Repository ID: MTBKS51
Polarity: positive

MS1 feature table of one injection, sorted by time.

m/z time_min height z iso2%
527.431 16.35 1.1e2 - -
549.507 16.35 1.1e2 - -
394.345 16.35 8.7e1 - -
449.377 16.35 8.6e1 - -
698.608 16.35 8.5e1 - -
607.592 16.35 8.4e1 - -
553.544 16.35 8.2e1 - -
650.656 16.35 8.0e1 - -
662.653 16.35 6.9e1 - -
630.598 16.35 6.8e1 - -
964.722 16.35 6.0e1 1 -
609.310 16.35 4.9e1 - -
355.296 16.35 4.8e1 - -
790.611 16.35 4.7e1 - -
392.306 16.35 4.2e1 - -
356.315 16.35 3.5e1 - -
584.499 16.36 1.1e2 - -
509.480 16.36 9.6e1 - -
465.409 16.36 8.8e1 - -
511.490 16.36 8.4e1 - -
530.457 16.36 8.4e1 - -
526.530 16.36 7.4e1 - -
469.368 16.36 7.3e1 - -
668.612 16.36 6.8e1 - -
969.674 16.36 6.7e1 - -
354.288 16.36 6.1e1 - -
663.475 16.36 5.8e1 - -
647.620 16.36 5.4e1 - -
389.288 16.36 4.5e1 - -
597.620 16.36 3.7e1 - -
335.278 16.37 1.2e2 - -
543.444 16.37 1.1e2 - -
616.580 16.37 1.0e2 - -
435.364 16.37 1.0e2 - -
612.522 16.37 9.2e1 - -
519.464 16.37 8.6e1 - -
504.441 16.37 7.9e1 - -
429.317 16.37 6.4e1 - -
728.582 16.37 6.0e1 - -
926.668 16.37 5.5e1 - -
555.567 16.37 5.1e1 - -
704.712 16.37 3.4e1 - -
557.465 16.38 1.0e2 - -
481.434 16.38 9.3e1 - -
518.456 16.38 8.5e1 - -
660.641 16.38 6.5e1 - -
654.575 16.38 6.5e1 - -
683.577 16.38 5.9e1 - -
673.547 16.38 5.1e1 - -
322.293 16.38 4.1e1 - -
459.352 16.39 1.1e2 - -
563.527 16.39 1.0e2 - -
506.458 16.39 9.4e1 - -
613.521 16.39 9.1e1 - -
437.383 16.39 8.2e1 - -
530.451 16.39 8.1e1 - -
539.523 16.39 8.0e1 - -
716.566 16.39 7.4e1 - -
688.662 16.39 6.4e1 - -
934.714 16.39 5.8e1 - -
728.599 16.39 5.7e1 - -
897.596 16.39 5.5e1 - -
427.391 16.39 4.9e1 - -
729.579 16.39 4.7e1 - -
568.572 16.40 1.3e2 - -
618.590 16.40 1.2e2 - -
483.420 16.40 1.1e2 - -
925.647 16.40 1.0e2 1 -
519.456 16.40 9.1e1 - -
421.354 16.40 7.6e1 - -
448.376 16.40 7.3e1 - -
645.594 16.40 6.6e1 - -
393.316 16.40 6.5e1 - -
500.404 16.40 5.5e1 - -
402.291 16.40 4.8e1 - -
595.492 16.40 4.7e1 - -
941.622 16.40 4.4e1 - -
420.354 16.40 4.4e1 - -
619.427 16.40 4.2e1 - -
560.508 16.40 1.1e2 - -
517.438 16.40 1.0e2 - -
533.477 16.40 9.5e1 - -
399.314 16.40 8.1e1 - -
544.471 16.40 7.9e1 - -
377.300 16.40 7.7e1 - -
878.669 16.40 4.9e1 - -
513.518 16.40 4.4e1 - -
465.330 16.40 4.1e1 - -
378.312 16.40 3.6e1 - -
621.580 16.41 1.0e2 - -
648.629 16.41 1.0e2 - -
632.610 16.41 9.6e1 - -
686.557 16.41 9.2e1 - -
523.493 16.41 9.1e1 - -
436.384 16.41 8.8e1 - -
579.561 16.41 8.7e1 - -
415.306 16.41 8.7e1 - -
492.443 16.41 8.7e1 - -
597.508 16.41 8.4e1 - -
790.594 16.41 6.6e1 - -
382.337 16.41 5.3e1 - -
103.958 16.41 4.4e1 - -
195.123 16.41 4.0e1 - -
622.614 16.42 1.1e2 - -
455.390 16.42 1.1e2 - -
599.498 16.42 9.6e1 - -
575.522 16.42 9.5e1 - -
646.618 16.42 9.5e1 - -
882.635 16.42 7.6e1 - -
419.345 16.42 6.1e1 - -
897.613 16.42 5.9e1 - -
690.671 16.42 5.7e1 - -
486.397 16.42 5.4e1 - -
704.574 16.42 4.6e1 - -
385.287 16.42 3.6e1 - -
618.595 16.43 1.3e2 - -
499.401 16.43 9.8e1 - -
577.546 16.43 9.8e1 - -
540.541 16.43 9.7e1 - -
596.604 16.43 9.6e1 - -
380.331 16.43 9.0e1 - -
599.508 16.43 8.9e1 - -
616.572 16.43 8.4e1 - -
624.632 16.43 8.2e1 - -
512.514 16.43 7.9e1 - -
583.495 16.43 7.5e1 - -
408.366 16.43 6.9e1 - -
502.420 16.43 6.3e1 - -
474.395 16.43 6.0e1 - -
595.605 16.43 5.9e1 - -
139.989 16.43 5.6e1 - -
446.347 16.43 5.6e1 - -
149.023 16.43 5.5e1 - -
291.257 16.43 5.1e1 - -
630.471 16.43 4.9e1 - -
634.615 16.44 1.1e2 - -
685.546 16.44 1.0e2 - -
450.403 16.44 8.8e1 - -
453.401 16.44 8.7e1 - -
422.374 16.44 8.5e1 - -
714.581 16.44 7.3e1 - -
610.617 16.44 7.2e1 - -
426.396 16.44 6.3e1 - -
682.622 16.44 6.0e1 - -
890.682 16.44 5.5e1 1 -
847.666 16.44 4.5e1 - -
506.467 16.45 9.6e1 - -
567.561 16.45 9.1e1 - -
539.522 16.45 7.6e1 - -
663.488 16.45 7.4e1 - -
492.450 16.45 7.1e1 - -
460.374 16.45 5.1e1 - -
687.537 16.45 5.0e1 - -
853.577 16.45 4.7e1 - -
763.545 16.45 4.3e1 - -
338.339 16.45 3.6e1 - -
608.603 16.46 1.3e2 1 -
479.426 16.46 9.9e1 - -
541.444 16.46 8.2e1 - -
790.610 16.46 7.4e1 - -
839.602 16.46 5.2e1 - -
389.283 16.46 3.7e1 - -
379.305 16.46 1.3e2 - -
794.573 16.46 9.7e1 - -
802.628 16.46 8.7e1 - -
525.511 16.46 7.8e1 - -
540.445 16.46 7.7e1 - -
504.440 16.46 7.7e1 - -
490.431 16.46 7.6e1 - -
497.468 16.46 7.5e1 - -
439.391 16.46 7.4e1 - -
595.506 16.46 7.4e1 - -
367.307 16.46 6.3e1 - -
625.523 16.46 5.6e1 - -
659.540 16.47 1.2e2 - -
730.475 16.47 1.0e2 - -
630.588 16.47 9.2e1 - -
467.427 16.47 7.9e1 - -
501.405 16.47 7.8e1 - -
397.337 16.47 6.8e1 - -
655.548 16.47 6.2e1 - -
809.542 16.47 6.1e1 - -
420.362 16.47 5.9e1 - -
409.355 16.47 5.7e1 - -
661.648 16.47 5.5e1 - -
583.601 16.47 5.1e1 - -
658.631 16.47 5.1e1 - -
735.427 16.47 4.7e1 - -
215.127 16.47 4.0e1 - -
523.480 16.48 1.0e2 - -
408.360 16.48 8.3e1 - -
464.413 16.48 8.2e1 - -
569.472 16.48 6.8e1 - -
846.654 16.48 6.7e1 - -
751.529 16.48 6.7e1 - -
712.627 16.48 6.5e1 - -
652.666 16.48 5.4e1 - -
472.381 16.48 4.7e1 - -
707.506 16.48 4.6e1 - -
395.345 16.48 3.6e1 - -
531.433 16.49 1.3e2 - -
491.424 16.49 1.0e2 - -
557.457 16.49 9.6e1 - -
352.310 16.49 4.7e1 - -
568.580 16.50 1.1e2 - -
588.543 16.50 1.1e2 - -
503.423 16.50 8.9e1 - -
436.389 16.50 8.5e1 - -
643.544 16.50 8.0e1 - -
544.464 16.50 7.7e1 - -
676.669 16.50 6.4e1 - -
313.236 16.50 6.4e1 - -
354.293 16.50 5.8e1 - -
759.585 16.50 5.8e1 - -
406.345 16.50 5.0e1 - -
555.575 16.50 4.7e1 - -
711.604 16.50 4.4e1 - -
392.303 16.50 4.4e1 - -
560.501 16.51 1.0e2 - -
478.429 16.51 9.0e1 - -
654.582 16.51 6.1e1 - -
803.632 16.51 4.8e1 - -
398.357 16.51 4.7e1 - -
791.594 16.51 3.6e1 - -
587.490 16.51 1.1e2 - -
545.458 16.51 9.9e1 - -
473.368 16.51 9.0e1 - -
765.525 16.51 7.8e1 - -
639.532 16.51 6.8e1 - -
688.657 16.51 4.7e1 - -
623.624 16.51 4.5e1 - -
674.502 16.51 4.1e1 - -
615.509 16.52 1.3e2 - -
423.351 16.52 1.2e2 - -
520.478 16.52 1.1e2 - -
510.497 16.52 1.0e2 - -
621.575 16.52 9.9e1 - -
519.459 16.52 9.2e1 - -
517.437 16.52 9.1e1 - -
533.473 16.52 9.1e1 - -
518.463 16.52 8.5e1 - -
513.422 16.52 8.5e1 - -
728.608 16.52 8.0e1 - -
672.539 16.52 7.4e1 - -
393.321 16.52 6.4e1 - -
795.573 16.52 5.5e1 - -
429.310 16.52 5.4e1 - -
431.330 16.52 4.1e1 - -
378.322 16.52 3.9e1 - -
413.384 16.52 3.8e1 - -
579.542 16.53 1.3e2 - -
537.492 16.53 1.2e2 - -
758.601 16.53 8.0e1 - -
703.563 16.53 7.8e1 - -
674.656 16.53 6.9e1 - -
722.519 16.53 4.7e1 - -
349.295 16.53 4.2e1 - -
452.404 16.54 1.0e2 - -
464.418 16.54 9.1e1 - -
434.370 16.54 6.0e1 - -
610.191 16.54 4.6e1 - -
752.526 16.54 4.2e1 - -
603.531 16.55 1.1e2 - -
532.478 16.55 8.6e1 - -
478.418 16.55 8.2e1 - -
473.371 16.55 8.0e1 - -
715.584 16.55 7.9e1 - -
721.502 16.55 7.3e1 - -
625.534 16.55 7.0e1 - -
368.301 16.55 6.3e1 - -
726.606 16.55 5.7e1 - -
382.334 16.55 4.9e1 - -
548.506 16.56 1.2e2 - -
582.586 16.56 1.1e2 - -
487.377 16.56 1.0e2 - -
475.396 16.56 9.1e1 - -
543.438 16.56 8.8e1 - -
469.318 16.56 7.5e1 - -
502.415 16.56 6.9e1 - -
677.473 16.56 5.8e1 - -
448.312 16.56 5.8e1 - -
673.549 16.56 5.4e1 - -
706.510 16.56 5.4e1 - -
355.294 16.56 5.3e1 - -
369.318 16.56 4.5e1 - -
413.284 16.56 3.9e1 - -
465.403 16.57 1.1e2 - -
632.599 16.57 1.0e2 - -
506.464 16.57 7.6e1 - -
539.530 16.57 6.8e1 - -
460.382 16.57 5.1e1 - -
444.346 16.57 4.0e1 - -
324.329 16.57 3.8e1 - -
693.596 16.57 3.5e1 - -
601.508 16.57 1.2e2 - -
585.495 16.57 8.5e1 - -
507.465 16.57 8.3e1 - -
599.499 16.57 8.1e1 - -
435.365 16.57 8.1e1 - -
685.586 16.57 7.5e1 - -
837.613 16.57 4.4e1 - -
757.451 16.57 3.8e1 - -
735.466 16.58 1.1e2 - -
607.563 16.58 1.1e2 - -
512.415 16.58 1.1e2 - -
672.572 16.58 1.0e2 - -
466.414 16.58 9.3e1 - -
449.375 16.58 9.3e1 - -
627.529 16.58 9.1e1 - -
551.524 16.58 8.6e1 - -
649.609 16.58 6.6e1 - -
497.463 16.58 6.1e1 - -
490.429 16.58 6.1e1 - -
663.467 16.58 5.8e1 - -
711.606 16.58 5.6e1 - -
402.295 16.58 5.5e1 - -
549.486 16.59 1.3e2 - -
670.568 16.59 1.2e2 - -
608.598 16.59 1.2e2 - -
522.490 16.59 1.2e2 - -
557.456 16.59 1.1e2 - -
491.432 16.59 8.9e1 - -
650.639 16.59 8.9e1 - -
582.599 16.59 8.3e1 - -
408.359 16.59 7.9e1 - -
492.436 16.59 7.8e1 - -
377.306 16.59 6.0e1 - -
662.486 16.59 5.7e1 - -
618.464 16.59 5.5e1 - -
383.327 16.59 3.7e1 - -
773.616 16.59 3.7e1 - -
503.423 16.60 9.9e1 - -
273.168 16.60 8.6e1 - -
599.510 16.60 7.8e1 - -
184.987 16.60 3.4e1 - -
416.307 16.60 3.4e1 - -
648.635 16.61 1.0e2 - -
559.491 16.61 8.4e1 - -
637.591 16.61 7.8e1 - -
461.381 16.61 7.7e1 - -
553.538 16.61 7.7e1 - -
789.621 16.61 5.5e1 - -
458.368 16.61 4.0e1 - -
668.212 16.62 1.3e2 - -
542.436 16.62 1.3e2 - -
593.561 16.62 1.2e2 - -
507.449 16.62 1.1e2 - -
628.537 16.62 1.0e2 - -
452.403 16.62 1.0e2 - -
698.603 16.62 9.7e1 - -
408.365 16.62 8.1e1 - -
652.559 16.62 5.7e1 - -
670.205 16.62 5.6e1 - -
534.495 16.62 1.2e2 - -
555.455 16.62 9.1e1 - -
636.628 16.62 8.7e1 - -
540.543 16.62 8.0e1 - -
367.312 16.62 7.0e1 - -
411.355 16.62 6.3e1 - -
516.445 16.62 5.9e1 - -
368.316 16.62 5.8e1 - -
409.352 16.62 4.6e1 - -
182.188 16.62 3.5e1 - -
772.603 16.62 3.4e1 - -
620.601 16.63 1.2e2 - -
556.445 16.63 1.1e2 - -
495.454 16.63 9.5e1 - -
436.381 16.63 9.3e1 - -
684.596 16.63 9.0e1 - -
577.541 16.63 9.0e1 - -
443.334 16.63 8.8e1 - -
509.470 16.63 7.9e1 - -
474.390 16.63 6.1e1 - -
291.254 16.63 5.2e1 - -
645.627 16.63 3.7e1 - -
802.645 16.63 3.4e1 - -
530.435 16.64 1.1e2 - -
605.559 16.64 1.0e2 - -
574.444 16.64 9.9e1 - -
519.452 16.64 8.7e1 - -
602.564 16.64 8.4e1 - -
541.448 16.64 8.0e1 - -
642.561 16.64 7.8e1 - -
558.483 16.64 7.8e1 - -
716.551 16.64 5.3e1 - -
747.575 16.64 4.8e1 - -
463.397 16.65 9.9e1 - -
629.536 16.65 9.7e1 - -
626.540 16.65 9.6e1 - -
632.610 16.65 9.5e1 - -
465.412 16.65 8.4e1 - -
598.507 16.65 7.9e1 - -
655.551 16.65 6.9e1 - -
472.380 16.65 4.8e1 - -
511.383 16.65 4.2e1 - -
487.376 16.66 1.1e2 - -
451.399 16.66 9.6e1 - -
422.369 16.66 7.5e1 - -
553.551 16.66 7.2e1 - -
448.384 16.66 6.7e1 - -
